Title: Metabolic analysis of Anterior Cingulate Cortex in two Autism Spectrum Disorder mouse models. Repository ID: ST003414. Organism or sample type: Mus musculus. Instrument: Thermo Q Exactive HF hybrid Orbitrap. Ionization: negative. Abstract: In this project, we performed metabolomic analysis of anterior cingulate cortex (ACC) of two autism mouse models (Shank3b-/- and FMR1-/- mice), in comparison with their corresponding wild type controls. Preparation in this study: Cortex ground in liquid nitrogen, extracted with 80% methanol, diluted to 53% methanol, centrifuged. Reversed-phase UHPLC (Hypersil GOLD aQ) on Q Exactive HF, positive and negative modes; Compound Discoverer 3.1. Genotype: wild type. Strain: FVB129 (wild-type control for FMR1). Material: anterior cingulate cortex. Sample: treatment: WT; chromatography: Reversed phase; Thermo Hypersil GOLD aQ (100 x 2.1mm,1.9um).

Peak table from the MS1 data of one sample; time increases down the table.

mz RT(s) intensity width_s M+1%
115.9161 545 1.2e5 6 -
236.0385 545 1.6e5 7 -
235.9877 546 1.2e5 1 -
138.0201 547 8.4e5 6 7
115.8979 547 2.4e5 2 -
384.9390 547 1.4e5 315 -
235.9072 547 1.6e5 2 -
115.9432 548 2.3e5 2 -
116.9332 548 1.8e5 8 -
235.9049 548 1.0e5 2 -
116.9345 548 9.7e4 1 -
888.7324 549 9.8e4 6 -
476.7135 549 1.1e5 4 37
1076.8817 549 9.8e4 8 -
115.8990 549 2.4e5 3 -
235.9094 549 1.5e5 5 -
236.0417 550 1.6e5 5 -
214.1454 550 5.2e5 4 10
462.1928 551 1.1e5 6 -
236.0385 552 1.6e5 5 23
115.9438 553 2.4e5 4 -
116.9521 553 1.7e5 5 -
859.0561 554 1.8e5 4 97
116.9071 554 1.3e5 3 -
858.7232 555 1.0e5 4 -
115.8975 555 2.1e5 2 -
434.1612 556 2.2e5 4 -
116.9056 556 1.7e5 7 -
235.9079 556 1.5e5 8 -
116.9332 557 9.7e4 6 -
115.8983 559 2.5e5 5 -
977.9983 559 1.9e5 4 88
651.9976 559 1.2e5 2 -
986.8260 560 1.8e5 5 153
651.6635 560 1.1e5 5 -
115.9266 561 1.3e5 2 -
144.0459 562 3.8e5 7 -
1182.5987 562 1.9e5 5 52
173.1188 562 9.9e4 5 -
1183.0989 563 2.1e5 3 -
230.8699 564 9.1e5 300 -
115.9435 564 2.5e5 9 -
116.9516 564 1.7e5 9 -
115.9161 564 1.3e5 15 -
201.8594 564 9.6e5 301 -
116.9068 566 1.6e5 4 -
1233.1289 567 1.3e5 5 -
235.9060 567 1.2e5 2 -
1232.8779 567 1.6e5 4 31
115.9161 567 1.2e5 4 -
159.1031 567 1.5e5 6 -
235.9091 567 1.4e5 17 -
1232.6269 568 1.3e5 5 49
1233.3780 568 1.1e5 5 -
116.9056 568 1.6e5 4 -
236.0426 569 1.2e5 5 -
115.9443 569 2.4e5 4 -
116.9068 570 1.6e5 5 -
115.8977 571 2.1e5 1 -
1038.4304 573 1.5e5 3 -
115.9163 573 1.3e5 13 -
1385.2439 574 1.9e5 5 -
236.0378 574 1.5e5 4 -
115.8997 574 1.9e5 3 -
691.9513 574 1.0e5 3 -
1384.9100 574 1.8e5 4 45
116.9335 574 1.6e5 13 -
1038.1802 574 1.0e5 4 64
1384.2398 574 1.0e5 4 150
1385.5762 575 1.3e5 5 -
235.9056 575 1.2e5 2 -
237.9779 575 1.0e5 19 -
1038.6816 575 1.0e5 4 -
1133.8011 576 1.8e5 6 -
115.8985 576 2.6e5 11 -
116.9056 576 1.7e5 9 -
1134.0517 577 1.9e5 5 -
907.2391 578 1.2e5 5 -
907.0399 578 1.1e5 4 -
1133.5499 578 1.1e5 5 98
115.9442 578 2.6e5 3 -
116.9516 578 1.9e5 7 -
160.9727 578 9.9e4 7 -
236.0423 579 1.4e5 6 -
1134.3019 579 2.2e5 5 -
225.0083 579 1.9e5 5 -
763.3660 579 1.2e5 4 -
962.7662 579 1.0e5 1 -
851.5628 580 1.4e5 5 -
885.6250 580 1.1e5 3 -
922.5242 580 1.6e5 5 -
763.2618 580 1.2e5 5 -
819.9864 580 9.8e4 3 -
820.0607 580 1.7e5 5 -
851.3317 580 1.5e5 3 -
819.9474 581 1.4e5 3 -
885.5038 581 1.0e5 7 -
737.8531 581 9.8e4 2 -
790.6286 581 9.7e4 4 -
851.6016 581 1.8e5 4 -
851.5255 581 1.7e5 2 -
922.5684 581 1.4e5 3 -
922.4843 581 1.1e5 3 -
885.5463 581 1.7e5 6 -
922.6522 581 1.5e5 6 -
763.3304 581 1.1e5 2 -
851.4851 582 1.8e5 2 -
885.5847 582 1.8e5 8 -
885.4658 582 1.6e5 2 -
885.7077 582 1.1e5 8 -
819.8739 582 2.1e5 3 -
962.6782 582 1.6e5 3 -
922.6972 582 1.1e5 2 -
115.8987 583 2.8e5 8 -
116.9062 583 1.9e5 7 -
235.9075 583 1.3e5 10 -
1342.1948 583 1.3e5 6 -
819.9115 583 1.2e5 9 -
887.7809 583 1.2e5 2 -
160.8987 583 1.0e5 19 -
116.9530 583 1.2e5 5 -
962.4589 583 1.0e5 4 -
236.0430 583 9.8e4 2 -
1005.8936 583 1.2e5 3 60
171.1032 584 7.2e5 649 -
432.1819 584 2.6e5 4 27
819.8004 584 1.1e5 5 -
1322.8870 584 1.6e5 4 31
819.8376 584 1.1e5 4 -
1342.5289 584 1.0e5 5 -
885.6647 585 1.5e5 7 -
115.8998 585 2.0e5 2 -
851.4068 585 1.4e5 4 -
700.6864 585 9.8e4 3 90
235.0396 586 1.5e5 6 -
1051.5322 586 1.3e5 4 119
187.1344 587 1.9e5 4 -
1282.8851 589 1.0e5 7 116
115.9430 589 2.6e5 7 -
229.1450 589 2.4e5 5 -
1283.5527 590 1.1e5 3 -
241.0546 591 1.5e5 3 -
115.9163 591 1.3e5 8 -
115.9442 591 2.5e5 3 -
236.0367 591 1.2e5 3 -
115.9165 592 1.3e5 5 -
116.9062 593 1.6e5 3 -
115.8985 593 2.5e5 5 -
235.9080 593 1.3e5 4 -
115.9236 596 2.2e5 4 -
116.9328 596 1.7e5 4 -
302.2343 596 1.1e5 5 -
115.9269 597 1.2e5 7 -
116.9506 597 1.4e5 5 -
115.9161 599 1.3e5 9 -
173.1188 599 2.5e5 4 -
115.8989 601 2.6e5 4 -
116.9064 601 1.7e5 4 -
297.1351 601 1.4e5 5 -
235.9101 601 1.3e5 17 -
199.1344 601 1.9e5 6 -
116.9323 602 1.6e5 4 -
1436.9433 602 1.4e5 4 -
1437.2773 602 1.2e5 4 -
197.1186 602 9.6e4 5 -
1077.4543 603 1.4e5 3 -
116.9508 604 1.6e5 5 -
228.1610 605 8.4e5 4 14
221.0824 605 2.1e5 4 -
115.9159 605 1.3e5 1 -
236.0417 605 1.3e5 4 -
115.9431 606 2.7e5 6 -
112.0520 607 3.7e5 265 -
115.8995 608 2.6e5 10 -
447.1883 608 9.6e4 3 -
237.9781 608 1.0e5 47 -
115.9172 609 1.1e5 4 -
115.9246 609 2.3e5 8 -
235.9084 610 1.2e5 7 -
165.0413 610 6.1e5 4 -
129.0925 610 1.0e6 6 8
149.0099 610 3.3e5 4 -
115.9444 613 2.5e5 1 -
116.9526 613 1.5e5 8 -
115.9431 615 2.7e5 3 -
236.0388 615 1.3e5 10 -
235.0399 615 1.7e5 5 -
115.9172 616 1.1e5 3 -
115.9446 617 2.4e5 2 -
115.9162 617 1.4e5 6 -
141.0926 618 1.7e5 14 -
163.0769 618 1.3e5 6 -
115.9160 620 1.4e5 2 -
235.9118 620 9.6e4 4 -
221.1188 620 9.6e4 4 -
115.9159 622 1.3e5 2 -
265.1121 623 1.1e5 4 -
115.8992 624 2.8e5 4 -
116.9067 624 1.6e5 3 -
115.9160 626 1.4e5 3 -
115.9441 626 2.7e5 4 -
115.9426 627 2.5e5 3 -
116.9333 627 1.5e5 8 -
274.0489 627 1.1e5 4 -
115.8979 627 2.8e5 4 -
235.9064 627 1.1e5 4 -
116.9056 628 1.6e5 4 -
115.8994 628 2.6e5 5 -
115.9162 628 1.5e5 6 -
235.9105 628 1.1e5 5 -
160.9569 628 9.6e4 8 -
223.0287 629 1.8e5 5 -
116.9330 630 1.9e5 5 -
369.2289 630 3.9e5 4 21
115.9437 630 2.7e5 3 -
115.9160 632 1.4e5 4 -
115.9258 632 1.6e5 16 -
116.9526 632 1.4e5 4 -
236.0388 633 1.3e5 17 -
115.9441 634 2.8e5 4 -
115.8979 636 2.8e5 4 -
115.9428 636 2.9e5 3 -
115.9161 636 1.5e5 10 -
236.0417 638 1.1e5 2 -
115.8994 639 2.4e5 4 -
116.9070 639 1.5e5 5 -
243.1606 640 7.1e5 5 15
160.9728 640 9.6e4 8 -
115.9437 640 2.7e5 5 -
116.9328 640 1.8e5 6 -
201.1500 641 2.0e5 4 -
115.9441 642 2.9e5 1 -
173.1187 643 2.6e5 4 -
115.9252 644 2.8e5 6 -
115.9261 644 1.6e5 2 -
115.9258 644 1.5e5 10 -
115.8979 645 2.9e5 8 -
235.9074 645 1.1e5 11 -
116.9528 645 1.5e5 4 -
295.1226 645 1.0e5 4 -
236.0426 645 1.0e5 4 -
115.9161 646 1.4e5 3 -
255.0701 647 1.9e5 4 -
141.0925 647 1.6e5 10 -
388.2574 649 1.1e5 5 -
202.8578 649 2.6e5 279 -
213.1501 650 1.9e5 10 -
115.9440 650 3.0e5 4 -
185.1187 651 1.8e5 5 -
115.9162 652 1.4e5 10 -
259.1092 652 3.5e5 4 15
223.0288 652 2.6e5 5 -
293.0973 652 2.5e5 4 -
220.1018 654 1.4e5 3 -
115.9442 654 2.8e5 2 -
255.1607 654 1.1e5 10 -
115.9164 656 1.3e5 4 -
236.0967 657 1.7e5 3 -
202.0911 657 1.3e5 4 -
115.9164 658 1.4e5 5 -
177.0926 658 4.4e5 4 10
193.0874 659 1.1e5 5 -
369.2289 659 9.3e5 4 22
115.9256 661 1.6e5 16 -
349.2028 662 1.3e5 7 -
115.9161 662 1.5e5 4 -
116.9334 662 1.5e5 8 -
923.4526 663 9.8e4 5 -
115.9162 663 1.6e5 10 -
187.1343 663 1.2e5 4 -
236.0789 664 1.8e5 4 -
188.1119 664 1.3e5 3 -
222.0776 667 2.2e5 5 -
116.9513 668 1.9e5 19 -
160.9723 668 1.0e5 24 -
619.2619 668 1.0e5 3 -
116.9335 668 9.8e4 8 -
116.9071 669 1.6e5 6 -
367.2131 669 1.2e5 15 -
173.1188 670 1.3e5 10 -
324.2188 670 1.1e5 6 -
353.2339 671 1.4e5 4 -
160.8984 671 1.0e5 10 -
115.8980 672 3.1e5 6 -
116.9055 672 1.9e5 6 -
315.1753 672 1.6e5 4 -
299.0270 673 1.3e5 4 -
115.9162 674 1.5e5 5 -
279.1278 674 1.0e5 6 -
212.0756 674 6.2e5 5 13
234.8204 675 1.4e5 128 -
369.2289 675 2.7e5 4 21
383.2561 676 3.0e5 4 29
115.9164 676 1.3e5 8 -
323.2347 676 3.0e5 4 -
391.1805 676 1.1e5 7 -
115.9254 678 1.9e5 17 -
115.9434 678 3.1e5 3 -
116.9520 678 1.9e5 8 -
115.9258 679 1.6e5 8 -
333.2080 680 2.3e5 4 -
115.9159 680 1.4e5 2 -
351.2184 680 5.3e5 4 22
115.8987 680 3.0e5 2 -
116.9062 680 1.9e5 2 -
315.1972 681 1.8e5 5 24
283.1922 681 1.3e5 11 -
1070.1970 681 1.2e5 4 -
257.1763 682 2.5e5 6 -
215.1657 683 3.7e5 4 14
115.9160 683 1.5e5 5 -
207.1394 683 1.5e5 5 -
232.9350 683 1.3e5 208 -
329.2342 683 2.8e5 5 22
209.1188 683 1.2e5 6 -
115.8994 685 2.8e5 5 -
115.9246 686 2.5e5 9 -
160.9742 686 1.1e5 7 -
115.9286 686 9.9e4 3 -
256.1924 687 1.3e5 4 -
115.9431 688 2.9e5 6 -
160.9722 688 1.0e5 5 -
116.9519 688 1.9e5 8 -
705.2994 688 1.1e5 4 -
351.2184 689 9.9e5 4 25
315.1972 689 7.1e5 4 21
233.1188 689 3.5e5 4 18
386.2557 689 1.3e5 12 -
333.2080 689 6.2e5 4 18
189.1289 689 1.9e5 3 -
271.2072 689 1.2e5 3 -
269.1764 690 1.1e5 5 -
115.9445 691 2.7e5 2 -
388.2715 692 2.1e5 11 -
383.2448 692 1.1e5 4 -
227.1659 692 1.8e5 7 -
115.8986 693 3.1e5 6 -
269.0859 693 2.7e5 4 -
116.9334 693 1.4e5 13 -
160.9713 693 1.0e5 4 -
115.8994 695 2.9e5 3 -
115.9160 695 1.6e5 12 -
240.1611 696 7.1e5 15 16
187.1344 697 4.1e5 4 12
115.9437 697 3.0e5 5 -
1403.4701 697 1.1e5 5 -
236.0387 697 9.7e4 20 -
116.9518 697 1.9e5 6 -
1402.9687 697 1.6e5 5 -
116.9336 698 9.8e4 7 -
224.1662 699 1.6e5 4 -
251.1657 699 3.0e5 4 19
287.2234 700 1.2e5 8 -
115.9164 700 1.6e5 6 -
299.0270 700 1.3e5 4 -
155.1082 701 1.4e5 5 -
323.1541 701 1.2e5 4 -
199.1343 702 2.0e5 4 -
370.0703 702 2.0e5 4 44
199.8514 703 4.1e5 255 -
241.1451 704 3.2e5 19 15
160.9743 704 1.0e5 6 -
593.1315 704 2.5e5 4 31
377.2011 705 3.9e5 14 -
329.1911 705 1.2e5 4 -
116.9522 705 1.8e5 3 -
339.2295 707 2.2e5 5 19
305.0827 707 1.1e5 5 -
318.7782 707 1.0e5 94 -
314.7854 708 1.4e5 90 -
378.2044 709 9.9e4 14 -
445.1880 709 3.8e5 5 31
115.9256 709 3.0e5 13 -
116.9328 709 1.9e5 3 -
227.1659 709 1.1e5 16 -
115.9435 710 3.2e5 2 -
259.8648 710 1.4e5 129 -
115.9172 711 1.2e5 2 -
201.1500 712 1.8e5 4 -
351.2184 713 6.5e5 6 27
220.1474 714 5.9e5 3 -
115.8991 714 3.1e5 4 -
393.1020 714 3.4e5 4 21
343.8840 714 1.2e5 60 -
316.7797 715 8.6e5 107 -
195.1394 715 5.6e5 4 13
317.7799 715 3.3e5 92 -
213.1500 715 1.7e5 5 -
239.1294 715 5.8e5 4 15
218.8527 716 3.1e5 110 -
271.1920 716 2.1e5 5 -
249.1500 716 1.5e5 4 -
315.1972 716 1.6e5 4 -
333.2081 716 1.6e5 5 -
115.8976 717 3.2e5 1 -
309.1714 717 2.4e5 4 -
299.7769 717 1.7e5 135 -
115.9425 717 3.4e5 4 -
157.9450 717 1.2e5 147 -
344.8804 718 1.7e5 64 -
